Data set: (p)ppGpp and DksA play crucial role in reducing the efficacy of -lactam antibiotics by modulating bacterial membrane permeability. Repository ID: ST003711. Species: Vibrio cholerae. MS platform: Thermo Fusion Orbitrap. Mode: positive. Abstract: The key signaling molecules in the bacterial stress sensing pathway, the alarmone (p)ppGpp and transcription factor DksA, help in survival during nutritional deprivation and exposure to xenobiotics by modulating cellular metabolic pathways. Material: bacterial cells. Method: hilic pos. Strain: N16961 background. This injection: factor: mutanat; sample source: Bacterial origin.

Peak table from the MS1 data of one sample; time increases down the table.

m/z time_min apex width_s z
232.923 5.97 4.0e4 7 -
806.079 5.97 4.0e4 7 -
344.091 5.97 3.6e4 7 -
357.008 5.97 3.5e4 9 -
376.102 5.97 3.4e4 21 -
359.007 5.97 2.5e4 7 -
392.967 5.97 2.2e4 7 -
423.235 5.97 2.1e4 9 -
358.197 5.97 1.6e4 12 -
757.439 5.97 1.5e4 9 -
334.161 5.97 1.5e4 14 -
397.306 5.97 1.4e4 7 -
256.069 5.97 1.3e4 9 -
446.225 5.97 1.3e4 9 -
246.181 5.97 1.3e4 7 -
275.125 5.97 1.2e4 11 -
394.964 5.97 1.2e4 7 -
141.164 5.97 1.0e4 75 -
107.070 5.97 6.9e3 25 -
366.114 5.97 6.0e3 7 -
923.461 6.00 3.7e4 12 2
923.712 6.00 3.6e4 11 -
375.188 6.00 2.5e4 12 -
199.157 6.00 2.4e4 7 -
236.149 6.00 1.6e4 7 -
675.329 6.00 1.3e4 7 2
361.172 6.00 1.3e4 11 -
387.272 6.00 6.2e3 9 -
359.265 6.03 7.3e4 9 -
635.991 6.03 6.9e4 7 -
582.061 6.03 6.3e4 7 -
276.108 6.03 5.3e4 7 -
220.082 6.03 4.6e4 11 -
189.123 6.03 4.6e4 12 -
380.112 6.03 2.1e4 7 -
256.093 6.03 2.1e4 7 -
924.213 6.03 1.5e4 11 -
192.159 6.03 1.5e4 16 -
362.138 6.03 1.3e4 7 -
320.145 6.03 9.6e3 11 -
